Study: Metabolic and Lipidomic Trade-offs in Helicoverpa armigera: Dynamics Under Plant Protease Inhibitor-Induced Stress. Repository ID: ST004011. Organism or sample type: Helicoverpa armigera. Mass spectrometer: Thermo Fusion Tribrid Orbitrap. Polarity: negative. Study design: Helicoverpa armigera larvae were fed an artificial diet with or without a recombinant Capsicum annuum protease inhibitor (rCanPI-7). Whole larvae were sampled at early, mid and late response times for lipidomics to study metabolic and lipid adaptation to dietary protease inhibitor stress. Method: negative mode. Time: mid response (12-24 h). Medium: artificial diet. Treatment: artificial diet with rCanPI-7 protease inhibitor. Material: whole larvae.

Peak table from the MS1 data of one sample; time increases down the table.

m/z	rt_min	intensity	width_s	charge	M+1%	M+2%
502.8504	16.64	1.0e5	111	-	-	-
558.8122	16.64	4.4e4	105	-	-	-
762.7752	16.64	3.8e4	93	-	-	-
910.7763	16.64	3.8e4	97	-	-	-
978.7641	16.64	3.0e4	97	-	-	-
637.5904	16.64	2.2e4	100	-	-	-
409.3117	16.64	2.2e4	123	-	-	-
410.9576	16.64	1.7e4	115	-	-	-
904.7629	16.64	1.2e4	13	-	-	-
1102.7128	16.64	1.1e4	55	-	-	-
768.7881	16.64	1.1e4	36	-	-	-
543.8748	16.64	9.6e3	91	-	-	-
255.9221	16.64	9.4e3	105	-	-	-
377.2733	16.67	5.3e4	138	-	-	-
265.1483	16.67	2.0e4	125	-	-	-
640.8223	16.67	1.8e4	100	-	-	-
459.8848	16.70	3.5e4	114	-	-	-
1046.7515	16.70	1.9e4	88	-	-	-
618.7680	16.70	1.7e4	84	-	-	-
616.7708	16.70	1.4e4	84	-	-	-
609.5587	16.73	5.4e4	109	-	-	-
325.1846	16.73	2.0e4	122	-	-	-
698.7812	16.73	1.6e4	90	-	-	-
788.7778	16.73	1.2e4	81	-	-	-
571.8414	16.73	1.1e4	100	-	-	-
945.8281	16.73	9.8e3	72	-	-	-
653.8192	16.76	1.5e4	86	-	-	-
581.5274	16.79	4.2e4	105	-	-	-
672.8786	16.79	9.6e3	48	-	-	-
966.7378	16.82	1.7e4	86	-	-	-
682.9083	16.82	1.5e4	100	-	-	-
546.9333	16.82	1.4e4	116	-	-	-
1181.7295	16.82	1.2e4	56	-	-	-
628.7969	16.85	4.5e4	105	-	-	-
764.7721	16.85	4.0e4	91	-	-	-
898.7503	16.85	2.5e4	91	-	-	-
806.7985	16.85	1.4e4	77	-	-	-
942.7735	16.85	1.4e4	75	-	-	-
944.7706	16.85	1.2e4	52	-	-	-
876.7840	16.85	1.1e4	63	-	-	-
393.8941	16.85	9.9e3	86	-	-	-
734.9099	16.85	9.9e3	73	-	-	-
581.8701	16.88	1.8e4	109	-	-	-
717.8450	16.88	1.4e4	107	-	-	-
571.4985	16.88	1.4e4	75	-	-	-
834.7569	16.88	1.1e4	72	-	-	-
694.7876	16.91	5.1e4	93	-	-	-
1180.7293	16.91	1.6e4	52	-	-	-
529.8692	16.91	1.4e4	107	-	-	-
655.3534	16.91	1.1e4	47	-	-	-
511.8856	16.94	4.5e4	123	-	-	-
705.8179	16.94	2.6e4	95	-	-	-
916.7030	16.94	2.3e4	43	1	65	-
573.8559	16.94	1.3e4	54	-	-	-
608.8480	16.97	2.1e4	61	-	-	-
724.3394	16.97	1.4e4	66	-	-	-
766.7688	16.97	1.3e4	90	-	-	-
844.7857	16.97	9.7e3	43	-	-	-
458.8687	17.00	2.1e4	114	-	-	-
1011.7594	17.00	1.5e4	74	-	-	-
721.8068	17.00	1.1e4	86	-	-	-
620.7652	17.00	9.7e3	66	-	-	-
847.8033	17.00	9.5e3	20	-	-	-
706.8133	17.03	1.0e5	100	-	-	-
240.9290	17.03	4.9e4	136	-	-	-
676.8357	17.03	2.8e4	77	-	-	-
731.8359	17.03	2.5e4	97	-	-	-
599.5307	17.03	1.6e4	74	-	-	-
853.8212	17.03	1.0e4	61	-	-	-
701.1024	17.03	9.4e3	93	-	-	-
774.8010	17.06	7.5e4	97	-	-	-
652.8026	17.06	1.2e4	91	-	-	-
311.1690	17.09	1.9e4	129	-	-	-
935.7991	17.09	1.2e4	66	-	-	-
843.7919	17.09	9.8e3	34	-	-	-
602.8353	17.09	9.5e3	48	-	-	-
663.8478	17.12	3.1e4	95	-	-	-
637.8307	17.12	2.3e4	95	-	-	-
445.8952	17.12	1.5e4	116	-	-	-
867.8119	17.12	1.5e4	91	-	-	-
318.9477	17.15	1.8e4	84	-	-	-
708.8103	17.15	1.5e4	95	-	-	-
723.3408	17.15	1.3e4	79	-	-	-
574.8545	17.15	9.8e3	68	-	-	-
961.2969	17.15	9.8e3	32	-	-	-
909.7797	17.18	2.1e4	83	-	-	-
394.9716	17.18	1.5e4	130	-	-	-
603.8337	17.18	1.3e4	66	-	-	-
775.8039	17.18	1.1e4	90	-	-	-
855.2995	17.18	9.4e3	7	-	-	-
799.8241	17.21	1.8e4	91	-	-	-
501.8570	17.21	1.2e4	102	-	-	-
707.8168	17.21	1.1e4	91	-	-	-
401.9260	17.24	5.5e4	126	-	-	-
642.8422	17.24	2.7e4	70	1	38	-
478.9453	17.24	1.5e4	115	-	-	-
690.3462	17.24	1.3e4	47	-	-	-
673.8767	17.27	4.2e4	108	-	-	-
443.8980	17.27	3.6e4	125	1	29	-
743.8250	17.27	3.2e4	61	-	-	-
807.7966	17.27	1.9e4	75	-	-	-
671.8214	17.27	1.9e4	66	-	-	-
497.1389	17.27	1.4e4	124	-	-	-
860.3145	17.27	1.3e4	38	-	-	-
378.2770	17.27	1.2e4	99	-	-	-
1182.7277	17.27	1.2e4	68	-	-	-
565.1266	17.27	1.2e4	95	-	-	-
972.7521	17.27	1.1e4	36	-	-	-
655.8162	17.27	1.0e4	77	-	-	-
638.5938	17.27	1.0e4	84	-	-	-
904.7629	17.27	1.0e4	18	-	-	-
812.8113	17.30	2.8e4	79	-	-	-
1044.7540	17.30	2.4e4	91	1	64	-
809.8532	17.30	2.1e4	106	-	-	-
738.8108	17.30	1.9e4	74	-	-	-
875.7842	17.30	1.6e4	77	-	-	-
670.8229	17.30	1.5e4	63	-	-	-
691.4664	17.30	1.4e4	63	-	-	-
768.7885	17.30	1.0e4	18	-	-	-
607.8495	17.32	2.1e4	77	-	-	-
1112.7416	17.32	1.9e4	86	-	-	-
943.7715	17.32	1.8e4	57	-	-	-
614.9209	17.32	1.5e4	95	-	-	-
825.3218	17.32	1.4e4	70	-	-	-
792.3273	17.32	1.3e4	50	-	-	-
776.7977	17.32	1.3e4	88	-	-	-
663.4347	17.32	1.2e4	68	-	-	-
333.9385	17.35	4.6e4	135	-	-	-
710.8298	17.35	2.9e4	83	1	36	-
689.3470	17.35	1.4e4	70	-	-	-
791.3278	17.35	1.4e4	75	-	-	-
893.3092	17.35	1.3e4	61	-	-	-
1012.7573	17.35	1.1e4	13	-	-	-
854.3002	17.35	1.0e4	13	-	-	-
528.8533	17.35	1.0e4	113	-	-	-
802.7820	17.35	9.5e3	27	-	-	-
908.7791	17.38	5.9e4	99	-	-	-
811.8126	17.38	2.8e4	63	-	-	-
779.8162	17.38	1.3e4	54	-	-	-
596.8412	17.38	1.2e4	104	-	-	-
732.8166	17.38	1.1e4	43	-	-	-
976.7666	17.41	4.0e4	99	1	45	-
874.7860	17.41	1.6e4	66	-	-	-
1079.7468	17.41	1.3e4	38	-	-	-
1034.7266	17.41	1.0e4	11	-	-	-
773.8050	17.44	2.3e4	84	-	-	-
598.9352	17.44	1.5e4	106	-	-	-
1114.7391	17.44	1.1e4	82	-	-	-
750.8390	17.44	1.1e4	36	-	-	-
778.3203	17.44	9.9e3	18	-	-	-
995.2904	17.44	9.7e3	14	-	-	-
1040.7395	17.44	9.4e3	14	-	-	-
846.8052	17.47	2.9e4	59	-	-	-
879.8001	17.47	2.0e4	74	-	-	-
681.3533	17.47	1.6e4	63	-	-	-
927.3035	17.47	1.5e4	56	-	-	-
813.3130	17.47	1.1e4	14	2	118	-
934.7816	17.47	1.0e4	32	-	-	-
808.7962	17.47	1.0e4	34	-	-	-
700.8006	17.47	1.0e4	63	-	-	-
675.8373	17.50	3.5e4	75	-	-	-
613.8624	17.50	2.9e4	72	-	-	-
845.8063	17.50	2.8e4	66	-	-	-
641.8434	17.50	2.7e4	83	-	-	-
841.7924	17.50	2.4e4	84	-	-	-
694.3612	17.50	2.0e4	85	-	-	-
1084.7613	17.50	1.8e4	49	-	-	-
666.9226	17.50	1.8e4	108	-	-	-
513.8824	17.50	1.7e4	106	-	-	-
859.3153	17.50	1.5e4	74	-	-	-
677.8356	17.50	9.7e3	9	-	-	-
739.8088	17.53	2.1e4	83	1	56	-
749.3410	17.53	1.8e4	36	-	-	-
757.3343	17.53	1.4e4	75	1	74	-
750.3396	17.53	1.4e4	36	-	-	-
1147.7337	17.53	1.2e4	68	-	-	-
824.8139	17.53	1.1e4	16	-	-	-
894.3088	17.53	1.1e4	22	-	-	-
709.8312	17.56	3.3e4	70	-	-	-
981.7817	17.56	2.9e4	45	1	82	52
1151.7502	17.56	2.1e4	31	1	92	-
1015.7749	17.56	2.1e4	50	-	-	-
660.3682	17.56	2.0e4	29	-	-	-
1117.7559	17.56	1.7e4	27	1	87	-
649.8575	17.56	1.6e4	106	-	-	-
626.3739	17.56	1.3e4	34	-	-	-
1131.2639	17.56	1.2e4	29	-	-	-
664.8287	17.56	1.2e4	88	-	-	-
1113.7413	17.56	1.2e4	74	-	-	-
1029.2845	17.56	1.1e4	16	-	-	-
680.8519	17.59	6.5e4	74	1	64	19
715.8473	17.59	6.4e4	101	-	-	-
748.8396	17.59	6.3e4	56	1	74	-
612.8642	17.59	4.2e4	61	-	-	-
778.8175	17.59	3.3e4	70	-	-	-
777.8188	17.59	3.2e4	70	-	-	-
1016.7741	17.59	2.7e4	32	-	-	-
880.7989	17.59	2.5e4	68	1	51	-
913.7944	17.59	2.5e4	45	1	89	-
1186.7422	17.59	2.3e4	29	-	-	-
762.3490	17.59	2.0e4	47	-	-	-
817.3291	17.59	1.9e4	34	-	-	-
445.0740	17.59	1.3e4	97	-	-	-
647.3596	17.59	1.3e4	31	-	-	-
549.8914	17.59	1.2e4	13	-	-	-
734.9104	17.59	1.2e4	16	-	-	-
948.2896	17.59	1.0e4	9	-	-	-
928.3040	17.59	9.4e3	11	-	-	-
783.8346	17.62	6.8e4	76	-	-	-
816.8275	17.62	6.8e4	40	1	65	-
744.8237	17.62	3.3e4	79	1	38	-
948.7863	17.62	2.6e4	38	1	53	-
947.7878	17.62	2.3e4	70	-	-	-
728.3551	17.62	2.0e4	45	-	-	-
1049.7690	17.62	1.9e4	54	1	100	66
796.3428	17.62	1.8e4	47	-	-	-
1089.2788	17.62	1.7e4	24	-	-	-
1083.7629	17.62	1.6e4	38	-	-	-
987.2977	17.62	1.4e4	36	-	-	-
852.3208	17.62	1.3e4	29	-	-	-
716.3461	17.62	1.2e4	14	-	-	-
920.3091	17.62	1.1e4	31	-	-	-
954.8044	17.62	1.0e4	29	-	-	-
377.0862	17.65	2.1e4	122	-	-	-
756.8261	17.65	1.1e4	18	-	-	-
1123.2739	17.65	1.1e4	20	1	112	-
919.8092	17.69	5.0e4	43	-	-	-
1021.7878	17.69	3.1e4	27	-	-	-
1185.7434	17.69	2.0e4	29	-	-	-
1096.7642	17.69	1.7e4	16	2	67	-
715.3474	17.69	1.5e4	81	-	-	-
524.0936	17.69	1.4e4	25	-	-	-
892.8014	17.69	1.2e4	18	-	-	-
1192.2609	17.69	9.5e3	13	-	-	-
953.8008	17.72	2.8e4	40	-	-	-
783.3349	17.72	1.9e4	43	-	-	-
886.8150	17.72	1.4e4	27	-	-	-
1187.7458	17.72	1.3e4	14	-	-	-
1097.7661	17.72	1.3e4	20	-	-	-
818.3266	17.72	1.3e4	18	2	86	-
653.3738	17.72	1.2e4	9	-	-	-
884.8150	17.75	6.0e4	25	-	-	-
987.7958	17.75	4.6e4	27	-	-	-
1055.7834	17.75	4.4e4	27	-	-	-
851.3227	17.75	1.9e4	27	-	-	-
1028.7772	17.75	1.7e4	13	-	-	-
1021.2918	17.75	1.6e4	27	-	-	-
919.3104	17.75	1.5e4	27	-	-	-
1164.7521	17.75	1.4e4	20	1	93	-
953.3039	17.75	1.3e4	32	-	-	-
1130.7590	17.75	1.1e4	11	-	-	-
785.8333	17.75	1.1e4	99	-	-	-
960.7891	17.75	9.7e3	22	-	-	-
1035.4639	17.78	1.7e4	9	-	-	-
520.9344	17.78	1.3e4	16	-	-	-
1036.1310	17.81	1.6e4	7	-	-	-
687.3678	17.81	1.5e4	24	-	-	-
409.0973	17.81	1.2e4	11	-	-	-
1158.2662	17.81	1.1e4	16	-	-	-
759.9575	17.84	1.3e4	9	-	-	-
728.8459	17.87	1.3e4	15	-	-	-
625.8654	17.87	1.0e4	20	-	-	-
